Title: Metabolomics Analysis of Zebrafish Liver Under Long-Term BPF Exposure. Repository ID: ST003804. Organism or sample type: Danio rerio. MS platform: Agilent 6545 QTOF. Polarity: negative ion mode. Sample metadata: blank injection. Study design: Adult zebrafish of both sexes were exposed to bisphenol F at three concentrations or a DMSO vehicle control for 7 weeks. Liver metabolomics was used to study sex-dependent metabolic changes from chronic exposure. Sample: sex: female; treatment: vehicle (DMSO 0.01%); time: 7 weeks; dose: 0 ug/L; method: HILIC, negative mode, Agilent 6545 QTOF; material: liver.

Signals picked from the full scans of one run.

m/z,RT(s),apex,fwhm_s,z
168.0,427,5.5e2,6,-
244.1,428,1.6e4,8,1
97.0,428,1.4e4,8,-
84.0,428,6.2e3,513,-
182.1,428,3.8e3,8,-
79.0,428,2.4e3,9,-
96.0,428,1.4e3,8,-
228.1,428,1.3e3,8,-
167.0,428,8.1e2,9,-
103.0,428,7.0e2,15,-
548.2,428,4.5e2,5,-
117.0,430,3.0e3,5,-
168.0,432,3.0e3,9,-
171.0,434,4.3e3,7,-
147.0,435,5.8e3,8,-
129.0,435,6.1e2,6,-
558.1,436,1.4e3,8,-
145.0,437,1.1e4,8,1
101.0,437,2.6e3,8,-
323.0,438,4.1e3,8,1
173.0,438,1.2e3,9,-
401.0,439,7.7e2,8,-
504.2,439,5.0e2,13,-
497.0,439,4.5e2,6,-
194.9,440,7.0e2,21,-
169.0,441,7.6e2,7,-
160.0,441,4.7e2,7,-
240.0,442,5.3e2,7,-
83.0,442,5.2e2,21,-
487.1,443,4.5e2,7,-
606.1,444,3.0e4,7,1
91.0,445,1.5e3,13,-
161.0,445,1.1e3,19,-
426.0,446,6.3e3,9,1
210.0,446,2.2e3,8,-
503.2,447,2.8e3,18,1
341.1,447,1.4e3,18,-
347.0,449,1.1e4,8,1
229.0,450,1.3e3,7,-
613.1,451,9.0e2,7,-
237.0,452,5.8e2,6,-
399.0,452,5.1e2,6,-
445.0,453,4.9e2,5,-
89.0,455,6.1e2,22,-
124.0,455,6.0e2,10,-
133.0,457,8.1e4,13,1
115.0,457,4.0e3,13,-
71.0,457,7.0e2,9,-
79.0,458,2.4e3,14,-
140.0,458,1.9e3,8,-
231.0,458,9.2e2,10,-
222.0,458,6.2e2,12,-
153.0,459,2.3e3,9,-
194.9,459,1.7e3,7,-
254.9,459,5.8e2,17,-
196.9,459,4.9e2,12,-
97.0,460,8.1e3,15,-
135.0,460,3.3e3,9,-
207.0,460,2.8e3,10,-
292.9,460,7.3e2,11,-
196.0,460,4.8e2,6,-
106.0,460,4.5e2,16,-
357.0,464,1.2e3,9,-
259.0,465,2.6e3,13,-
115.1,466,4.6e2,181,-
91.0,467,1.6e3,24,-
174.9,467,7.7e2,20,-
289.0,472,1.7e3,9,-
221.1,472,9.6e2,11,-
565.0,473,1.4e4,8,1
665.2,473,2.3e3,16,1
403.0,475,5.8e2,10,-
169.0,478,1.6e4,8,1
185.0,480,1.6e3,7,-
362.1,480,9.5e2,7,-
506.0,482,4.7e3,15,1
91.0,484,1.5e3,38,-
139.0,485,7.7e2,7,-
259.0,487,4.6e3,8,-
173.0,489,6.6e2,8,-
371.5,491,9.3e2,10,-
744.1,493,6.1e2,8,-
116.9,493,5.9e2,26,-
97.0,494,2.7e3,16,-
173.0,495,1.4e3,18,-
101.0,499,3.4e3,14,-
145.0,499,7.4e2,16,-
182.9,502,1.0e3,5,-
75.0,505,8.2e2,10,-
117.0,506,4.4e4,9,1
161.0,506,1.4e4,9,1
73.0,506,1.3e4,9,-
198.9,506,6.2e3,8,-
154.9,506,4.1e3,8,-
236.9,506,3.0e3,7,-
200.9,506,1.1e3,7,-
298.9,506,1.1e3,6,-
336.8,506,8.8e2,7,-
156.9,506,6.8e2,8,-
238.9,506,6.4e2,7,-
260.9,507,5.6e2,6,-
220.9,510,9.5e2,13,-
91.0,512,1.4e3,9,-
138.9,513,2.6e3,13,-
182.9,513,2.3e3,11,-
204.9,514,1.1e3,7,-
145.0,515,2.3e3,12,-
188.9,515,6.1e2,10,-
101.0,516,1.4e4,10,-
167.0,516,1.7e3,8,-
123.0,517,2.9e3,9,-
305.1,518,4.4e2,5,-
611.1,519,7.5e2,9,-
579.0,534,1.7e3,8,-
283.3,534,7.9e2,531,-
145.1,535,7.8e2,9,-
194.9,537,6.3e2,65,-
173.1,541,7.2e2,11,-
97.0,550,4.6e2,23,-
320.1,554,2.5e3,8,-
133.0,554,7.7e2,64,-
302.1,554,7.5e2,8,-
104.0,559,2.5e3,207,-
97.0,566,5.1e2,22,-
97.0,577,4.6e2,5,-
97.0,594,5.6e2,32,-
232.9,610,1.2e3,233,-
95.0,617,1.3e4,446,-
173.0,623,6.2e3,279,-
154.9,630,1.2e3,264,-
105.9,655,5.0e2,361,-
174.0,656,7.3e2,258,-
97.0,693,6.0e2,174,-
96.0,725,7.3e2,301,-
77.0,728,8.2e2,311,-
97.0,807,4.9e2,134,-
156.9,828,5.2e2,178,-
97.0,835,5.9e2,85,-
191.0,836,6.8e2,91,-
175.0,848,2.7e3,178,-
91.0,906,7.7e2,200,-
293.2,957,5.6e2,20,-
173.0,960,5.7e3,11,-
91.0,960,1.7e3,444,-
337.9,960,1.7e3,6,-
232.9,960,9.1e2,11,-
105.9,960,5.5e2,14,-
249.0,961,3.5e4,7,-
560.9,961,1.2e3,6,-
119.0,965,4.0e4,13,-
966.0,965,6.2e3,13,1
119.0,1008,1.5e4,27,-
119.0,1033,1.3e4,16,-
119.0,1045,1.3e4,4,-
119.0,1056,1.3e4,26,-
119.0,1082,1.2e4,14,-
119.0,1113,1.3e4,20,-
119.0,1144,1.1e4,16,-
119.0,1158,1.2e4,11,-
119.0,1165,1.2e4,10,-
119.0,1192,1.2e4,13,-
119.0,1214,1.2e4,28,-
119.0,1232,1.2e4,5,-
119.0,1235,1.1e4,9,-
119.0,1248,1.1e4,7,-
119.0,1251,1.2e4,12,-
119.0,1268,1.1e4,8,-
119.0,1282,1.1e4,22,-
119.0,1310,1.2e4,9,-
119.0,1316,1.2e4,4,-
119.0,1322,1.1e4,11,-
119.0,1338,1.1e4,15,-
119.0,1347,1.2e4,11,-
119.0,1360,1.1e4,9,-
119.0,1380,1.1e4,8,-
119.0,1391,1.1e4,11,-
119.0,1395,1.1e4,8,-
119.0,1407,1.1e4,10,-
119.0,1416,1.1e4,10,-
119.0,1428,1.2e4,11,-
